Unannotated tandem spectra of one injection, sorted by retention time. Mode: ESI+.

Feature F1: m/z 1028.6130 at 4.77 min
621.309	100%
638.336	22%
958.646	11%
565.247	9%
1028.615	6%
509.185	5%

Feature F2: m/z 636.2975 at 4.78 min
565.246	100%
509.185	86%
453.122	26%
223.051	26%
279.113	15%
335.174	10%
271.205	9%
397.059	8%
241.062	7%
569.240	6%
621.309	6%
625.303	6%
215.140	4%
297.125	4%

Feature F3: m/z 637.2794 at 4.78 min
621.307	100%
565.243	24%
509.182	21%
453.120	5%
335.174	4%
620.485	4%
271.202	2%
223.050	2%

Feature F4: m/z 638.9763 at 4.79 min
622.309	100%
621.306	44%
509.183	39%
566.248	36%
510.186	30%
565.246	25%
453.122	13%
335.177	11%
454.126	10%
279.114	9%
336.180	8%
223.051	8%
271.205	7%
623.938	5%

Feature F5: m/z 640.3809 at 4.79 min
623.313	100%
511.191	21%
567.253	20%
510.188	14%
622.312	9%
566.249	6%
454.125	4%
455.128	4%
509.184	3%
336.180	3%
223.051	3%
280.118	2%
279.114	2%
337.182	2%

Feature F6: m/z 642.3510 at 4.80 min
623.313	100%
625.320	78%
511.189	71%
510.188	34%
567.249	31%
455.126	21%
454.125	16%
642.343	13%
223.052	11%
280.118	9%
569.257	9%
513.194	8%
224.054	8%
566.248	8%

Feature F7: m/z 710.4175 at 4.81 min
710.417	100%
659.263	42%
88.113	16%
625.316	8%
89.116	4%
622.309	1%
623.312	1%
513.197	1%

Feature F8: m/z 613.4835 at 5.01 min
458.422	100%
613.478	81%
325.308	45%
506.424	31%
59.061	25%
478.383	20%
441.290	19%
506.454	16%
478.402	13%
506.390	10%
478.366	10%
478.437	10%
458.449	10%
355.075	9%

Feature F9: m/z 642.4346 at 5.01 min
616.175	100%
625.408	29%
557.163	22%
642.438	13%
498.146	7%
458.424	6%
616.501	4%
385.298	4%
105.070	4%
616.427	3%
613.471	2%
505.352	2%

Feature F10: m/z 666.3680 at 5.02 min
666.367	100%
621.308	52%
616.176	33%
625.408	17%
642.430	11%
557.160	7%
509.184	7%
565.245	6%
643.296	5%
616.211	3%
642.513	2%
385.299	2%
433.153	2%
519.329	2%

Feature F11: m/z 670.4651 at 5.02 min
666.367	100%
621.310	79%
670.471	27%
625.410	25%
616.184	19%
509.185	10%
565.244	5%
433.150	4%
642.407	4%
642.436	4%
505.353	4%
385.297	4%
643.289	3%
478.388	3%

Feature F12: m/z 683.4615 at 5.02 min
666.366	100%
621.312	78%
683.461	58%
670.470	51%
616.181	39%
625.409	35%
643.288	15%
557.158	14%
623.320	10%
509.183	10%
59.062	9%
666.438	8%
519.353	8%
676.239	7%

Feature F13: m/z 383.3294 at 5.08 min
354.372	100%
383.331	19%
284.293	13%

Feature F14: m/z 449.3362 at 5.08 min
354.372	100%
383.329	53%
59.063	39%
449.336	22%
284.296	12%
383.359	6%
279.096	5%
383.272	3%
383.404	2%
365.330	2%

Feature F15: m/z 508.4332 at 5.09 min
354.371	100%
449.335	53%
383.326	51%
383.284	7%
463.378	5%
383.355	4%
364.919	4%
135.119	4%
284.293	3%

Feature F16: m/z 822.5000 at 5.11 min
822.500	100%
774.559	24%
774.505	24%
184.072	9%
717.551	5%
386.168	3%
604.331	2%
717.593	1%
819.858	1%
766.440	1%
485.380	1%
608.462	1%
763.487	1%
639.479	1%

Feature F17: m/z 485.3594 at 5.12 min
485.357	100%
428.386	24%
446.372	11%
350.340	9%
446.400	7%
308.306	3%
446.236	3%
165.093	3%
164.105	2%
400.362	1%
290.293	1%
132.135	1%
428.432	1%
139.072	1%

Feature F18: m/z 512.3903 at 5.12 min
485.359	100%
428.393	20%
446.372	9%
435.344	8%
327.201	6%
407.349	5%
446.396	4%
417.333	4%
350.344	3%
391.360	3%
125.060	3%
505.226	2%
495.365	2%

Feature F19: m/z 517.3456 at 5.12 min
485.359	100%
517.350	50%
512.398	15%
375.330	11%
512.420	10%
495.385	9%
428.385	9%
327.198	8%
446.406	7%
428.402	6%
435.341	6%
407.351	6%
435.355	5%
512.360	4%

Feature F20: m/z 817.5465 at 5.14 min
675.543	100%
817.549	75%
184.073	41%
688.394	32%
616.176	15%
632.332	14%
744.458	12%
219.174	11%
576.267	9%
800.519	6%
163.110	5%
470.229	4%
526.290	3%
675.423	3%

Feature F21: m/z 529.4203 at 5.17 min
59.062	100%
493.348	85%
516.426	74%
529.422	69%
524.368	42%
327.251	17%
184.073	14%
488.393	8%
461.396	7%
429.367	4%
524.444	3%
355.288	2%

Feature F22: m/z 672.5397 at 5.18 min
672.538	100%
516.426	14%
529.422	12%
493.346	11%
519.375	11%
653.443	10%
653.417	7%
524.374	7%
655.446	6%
655.514	6%
501.354	5%
385.314	5%
670.469	5%
385.292	5%

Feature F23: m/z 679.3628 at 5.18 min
679.361	100%
672.543	97%
59.063	22%
529.417	10%
385.292	7%
493.348	7%
672.484	6%
670.459	6%
519.367	5%
516.435	4%
619.184	4%
677.183	4%
618.194	4%
653.427	3%

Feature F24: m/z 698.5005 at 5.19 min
685.531	100%
679.360	73%
656.168	39%
672.538	39%
639.452	36%
515.461	29%
644.295	12%
653.435	10%
619.175	8%
529.418	8%
521.128	7%
679.550	6%
638.156	6%
685.440	5%

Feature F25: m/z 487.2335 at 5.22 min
413.266	100%
461.401	60%
417.154	46%
429.368	27%
147.023	12%
419.359	8%
165.029	7%
165.092	6%
373.288	6%
147.117	5%
301.135	5%
401.369	5%
387.356	5%
151.128	4%

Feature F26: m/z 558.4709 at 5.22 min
88.113	100%
509.320	96%
558.468	61%
417.165	45%
413.268	39%
541.390	37%
461.399	14%
461.431	11%
429.375	11%
88.075	7%
487.226	7%
487.244	7%
165.029	7%
509.285	5%

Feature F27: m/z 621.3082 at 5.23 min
616.175	100%
557.163	17%
621.305	15%
498.141	4%
565.255	4%
509.324	4%
453.117	3%
558.473	3%
413.258	3%
558.420	3%
509.180	3%

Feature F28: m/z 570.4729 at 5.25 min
449.338	100%
100.114	23%
449.302	16%
297.252	10%
449.259	9%
510.344	8%
81.084	3%
269.210	2%

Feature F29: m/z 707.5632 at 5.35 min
707.564	100%
648.490	24%
299.063	23%
355.068	18%
524.503	14%
612.159	13%
297.082	10%
373.080	7%
595.135	7%
223.062	6%
225.042	5%
327.250	4%
488.391	4%
612.464	3%

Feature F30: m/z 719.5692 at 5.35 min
707.566	100%
719.561	39%
648.492	39%
524.500	25%
184.072	24%
707.396	7%
707.470	6%
612.161	5%
494.488	5%
355.068	4%
299.062	4%
616.188	4%
500.478	3%
617.183	3%

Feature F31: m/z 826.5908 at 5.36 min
778.533	100%
826.590	93%
808.581	55%
184.072	38%
616.178	8%
707.561	8%
436.341	6%
719.576	5%
719.552	4%
723.540	3%
648.500	3%
391.283	2%
185.076	2%

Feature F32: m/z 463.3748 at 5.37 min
463.381	100%
446.389	59%
445.360	43%
177.089	36%
446.124	32%
291.231	17%
427.357	16%
296.303	13%
184.074	10%
165.061	10%
139.075	9%
307.310	9%

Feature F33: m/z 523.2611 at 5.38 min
523.259	100%
159.080	61%
215.082	16%
159.020	13%
131.085	13%
463.372	11%
445.371	11%
253.123	11%
107.048	7%
463.255	6%
463.318	5%
115.056	5%
145.065	4%
144.056	4%

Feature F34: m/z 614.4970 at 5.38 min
523.260	100%
614.495	75%
453.356	54%
355.284	27%
299.060	25%
159.080	22%
425.327	20%
357.070	18%
301.060	17%
300.061	15%
523.362	12%
223.062	10%
463.382	9%
375.080	8%

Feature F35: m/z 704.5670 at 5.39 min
704.567	100%
184.072	37%
185.075	13%
614.500	11%
614.174	10%
186.077	10%
453.355	6%
425.322	5%
355.285	4%
523.255	4%
299.059	3%
301.058	3%
614.396	2%
357.061	1%

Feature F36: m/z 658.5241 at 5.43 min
643.326	100%
621.346	40%
658.520	23%
623.491	11%
469.353	8%
453.395	7%
497.382	5%
626.495	5%
227.127	4%
617.180	4%
439.376	3%
399.275	3%
643.515	3%
641.493	2%

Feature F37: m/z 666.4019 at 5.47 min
469.363	100%
621.344	34%
621.308	16%
430.376	9%
493.449	8%
493.405	7%
469.328	6%
649.334	4%
509.180	3%
388.352	3%

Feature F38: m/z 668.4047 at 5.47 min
621.338	100%
469.365	51%
666.361	34%
651.381	18%
493.397	11%
453.129	7%
509.181	6%
649.342	5%
623.330	5%
493.449	4%
415.177	4%
337.189	4%
595.319	4%
565.247	3%

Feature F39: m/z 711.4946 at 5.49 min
711.494	100%
701.558	69%
652.468	21%
528.475	15%
708.411	7%
59.063	7%
184.072	6%
653.438	3%
708.555	3%
708.442	3%
675.423	2%
651.137	1%

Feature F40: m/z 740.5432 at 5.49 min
711.534	100%
711.494	85%
652.462	42%
740.545	36%
701.557	24%
528.474	24%
708.463	3%
88.112	3%
709.263	2%
681.452	2%
712.160	2%
711.400	2%

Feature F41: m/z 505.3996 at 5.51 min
429.371	100%
492.439	69%
447.344	25%
59.063	18%
505.400	13%
165.089	13%
492.403	12%
461.399	11%
307.187	8%
363.174	7%
203.131	5%
419.226	5%
475.288	4%
431.378	4%

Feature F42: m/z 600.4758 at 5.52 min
600.477	100%
429.371	84%
492.439	54%
411.310	32%
505.438	29%
447.350	23%
411.344	20%
439.341	18%
492.408	12%
383.313	12%
431.384	11%
415.249	11%
383.275	9%
461.406	8%

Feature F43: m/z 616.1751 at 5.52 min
616.175	100%
557.159	17%
600.475	14%
492.441	4%
411.307	4%
429.374	3%
439.338	3%
415.258	2%
437.364	2%
411.348	2%
383.314	2%
583.424	2%
498.149	2%
383.278	2%

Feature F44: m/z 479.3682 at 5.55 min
149.023	100%
391.283	15%
479.374	12%
167.034	8%
279.160	5%
88.113	4%
209.082	3%
121.028	2%

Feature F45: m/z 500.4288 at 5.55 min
500.427	100%
479.367	96%
149.023	80%
391.284	68%
479.407	33%
279.160	21%
167.035	20%
482.420	10%
433.378	9%
307.302	9%
483.365	7%
465.385	7%
440.404	7%
175.137	7%

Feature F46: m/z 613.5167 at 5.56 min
613.513	100%
500.429	90%
356.074	43%
479.393	31%
500.384	31%
300.060	30%
299.061	28%
479.366	25%
325.306	25%
355.070	24%
327.295	24%
372.103	24%
223.065	22%
297.079	21%

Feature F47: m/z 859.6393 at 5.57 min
413.266	100%
798.562	77%
859.638	42%
754.536	40%
469.363	14%
391.283	10%
184.073	9%
469.327	8%
739.478	2%

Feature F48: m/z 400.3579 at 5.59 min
400.356	100%
279.095	37%
195.018	21%
219.055	21%
149.022	13%
173.047	6%
195.057	6%
177.042	5%
124.074	4%
279.116	4%
177.007	4%
372.368	3%
237.029	2%
220.112	2%

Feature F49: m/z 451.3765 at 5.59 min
400.357	100%
451.373	21%
279.192	15%
279.090	12%
409.320	10%
335.255	10%
165.092	10%
219.055	9%
251.165	8%
177.094	7%
307.224	7%
195.019	6%
288.225	5%
57.072	5%

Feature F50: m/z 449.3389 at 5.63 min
59.063	100%
203.128	23%
431.384	9%
427.345	9%
315.254	8%
427.364	6%
149.023	5%
319.066	5%
71.084	2%

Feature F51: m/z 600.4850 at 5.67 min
600.478	100%
439.340	41%
411.346	30%
411.308	16%
355.244	14%
383.275	13%
467.382	10%
495.411	6%
415.253	4%
327.211	4%
127.108	3%
155.141	2%
134.172	1%
133.086	1%

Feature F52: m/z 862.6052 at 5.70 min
842.576	100%
804.552	45%
862.601	13%
184.072	6%

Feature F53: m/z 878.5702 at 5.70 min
878.558	100%
804.551	48%
842.579	23%
184.072	12%
862.599	9%
695.491	5%
601.517	5%
819.487	5%
860.605	1%
818.499	1%

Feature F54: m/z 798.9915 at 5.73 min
752.515	100%
569.454	11%
693.444	11%
184.072	9%
734.567	3%
547.470	3%
572.531	2%
573.525	2%

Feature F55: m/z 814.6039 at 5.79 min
756.553	100%
814.598	40%
184.073	23%
703.572	7%
780.552	5%
781.554	5%
757.556	4%

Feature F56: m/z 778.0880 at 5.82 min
184.072	100%
756.550	86%
719.460	76%
595.469	68%
573.485	16%
757.556	14%
758.559	9%
146.981	7%
124.999	4%

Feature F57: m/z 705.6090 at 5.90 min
184.073	100%
185.076	29%
186.077	11%
627.532	5%
687.567	3%
703.322	2%

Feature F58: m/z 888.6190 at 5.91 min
830.568	100%
628.536	80%
705.578	37%
184.073	28%
888.620	15%
627.532	13%
185.075	5%
341.304	4%
342.307	3%
186.076	2%

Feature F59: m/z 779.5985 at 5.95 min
725.553	100%
779.600	43%
666.481	40%
184.073	37%
542.490	28%
720.468	6%
596.470	6%
638.522	3%

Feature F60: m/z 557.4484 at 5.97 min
355.284	100%
327.251	60%
516.426	37%
155.143	3%
557.445	2%

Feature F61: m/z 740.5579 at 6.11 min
729.588	100%
740.552	57%
184.073	49%
599.501	21%
706.538	6%
729.518	3%

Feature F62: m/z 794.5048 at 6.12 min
184.073	100%
785.578	61%
778.533	13%
766.572	4%
776.567	3%
784.569	3%

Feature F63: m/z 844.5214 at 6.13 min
794.567	100%
844.526	22%
184.073	21%
785.451	3%
785.581	2%

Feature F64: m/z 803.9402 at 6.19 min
681.469	100%
184.072	70%
783.568	63%
782.567	46%
698.495	35%
784.575	16%
745.474	9%
621.480	7%
185.075	6%
413.326	5%
547.396	4%
561.379	2%
785.579	2%

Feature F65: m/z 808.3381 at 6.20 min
184.073	100%
185.076	31%
186.077	12%
805.985	9%
124.999	4%
806.563	4%

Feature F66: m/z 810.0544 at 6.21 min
184.073	100%
185.076	26%
186.077	16%
124.999	3%

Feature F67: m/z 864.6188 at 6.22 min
809.575	100%
806.566	87%
810.581	77%
184.072	34%
864.615	14%
185.076	6%
186.077	4%

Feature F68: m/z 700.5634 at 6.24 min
682.558	100%
264.267	54%
520.506	50%
700.569	37%
502.497	13%
538.516	7%
282.276	5%
252.267	5%
504.512	4%
683.473	3%
490.494	3%

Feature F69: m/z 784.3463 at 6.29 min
184.073	100%
185.076	34%
186.077	13%
782.059	7%
782.565	4%
124.999	4%

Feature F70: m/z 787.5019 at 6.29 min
784.573	100%
184.073	64%
185.076	21%
186.077	12%
782.566	5%
758.564	5%
783.573	5%
125.000	2%

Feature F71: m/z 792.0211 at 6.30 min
783.569	100%
782.565	71%
184.072	67%
784.572	52%
758.566	50%
787.582	33%
759.572	12%
185.075	5%
785.573	4%
760.565	2%
786.580	2%

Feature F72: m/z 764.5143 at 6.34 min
623.502	100%
764.523	96%
579.533	34%
762.581	15%

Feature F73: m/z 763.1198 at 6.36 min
761.575	100%
184.072	34%
185.075	14%
186.077	10%
187.080	2%

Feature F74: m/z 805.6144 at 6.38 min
805.617	100%
579.532	63%
184.072	45%
784.579	16%
785.584	15%
768.574	3%
746.474	3%
622.486	3%
751.541	2%
786.584	2%
783.567	2%

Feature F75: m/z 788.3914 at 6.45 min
184.073	100%
785.586	62%
185.075	25%
186.077	8%
125.000	4%

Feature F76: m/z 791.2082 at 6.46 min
184.072	100%
649.517	91%
650.520	70%
788.595	19%
782.571	9%
185.076	7%
502.325	4%
758.566	4%
550.331	3%
789.065	3%
785.591	3%
787.580	3%
784.585	3%
783.569	3%

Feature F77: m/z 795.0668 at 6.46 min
579.534	100%
791.573	72%
790.569	28%
650.520	24%
184.073	21%
778.558	17%
784.582	11%
649.516	10%
785.585	5%
782.565	4%
788.592	3%
787.590	3%
780.552	3%
786.598	3%

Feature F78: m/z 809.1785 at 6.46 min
184.073	100%
185.076	20%
806.994	10%
125.000	5%
579.532	4%
184.960	3%
86.097	3%

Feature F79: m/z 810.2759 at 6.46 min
184.073	100%
185.076	25%
186.077	7%
807.990	5%
124.999	3%

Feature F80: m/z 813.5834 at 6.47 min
810.588	100%
184.073	61%
185.076	17%
809.586	11%
186.076	6%

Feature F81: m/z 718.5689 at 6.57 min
718.574	100%
184.072	34%
605.313	17%
575.302	7%
185.075	1%
577.507	1%

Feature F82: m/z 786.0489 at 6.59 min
184.073	100%
185.076	18%
772.583	5%
186.077	3%
124.999	3%

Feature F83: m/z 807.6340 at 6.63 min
807.629	100%
184.073	48%
792.590	11%
185.076	1%

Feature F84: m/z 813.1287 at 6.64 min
184.073	100%
808.582	52%
185.076	17%
186.077	9%
124.999	4%

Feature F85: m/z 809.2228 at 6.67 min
184.073	100%
185.075	18%
806.992	7%
124.999	3%
796.579	2%

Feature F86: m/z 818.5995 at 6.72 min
818.605	100%
184.073	19%
760.583	18%
810.600	1%
677.548	1%
429.372	1%
815.988	1%
811.600	1%

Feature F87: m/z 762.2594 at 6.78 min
184.072	100%
185.075	32%
186.077	10%
760.146	5%
124.999	4%

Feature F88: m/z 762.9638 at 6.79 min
184.073	100%
185.075	38%
186.077	17%
760.145	5%
124.999	4%

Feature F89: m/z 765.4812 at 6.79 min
763.593	100%
184.072	81%
185.076	43%
186.077	41%
579.536	19%
187.079	15%
580.537	13%
188.083	3%
762.163	3%
498.350	3%

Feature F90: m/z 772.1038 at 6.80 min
184.072	100%
764.594	70%
765.596	48%
760.579	34%
761.586	23%
763.591	15%
185.076	6%
580.535	4%
724.496	4%
186.077	4%
579.531	3%
599.503	3%
723.495	3%
770.113	3%

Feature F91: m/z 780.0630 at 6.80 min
772.582	100%
184.072	31%
760.581	11%
764.593	10%
765.594	7%
761.585	6%
771.606	5%
724.491	2%
504.343	2%
478.324	2%

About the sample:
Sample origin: Mus musculus
Run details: time: 10 months; treatment: maternal Western diet plus BPA; material: plasma
Study: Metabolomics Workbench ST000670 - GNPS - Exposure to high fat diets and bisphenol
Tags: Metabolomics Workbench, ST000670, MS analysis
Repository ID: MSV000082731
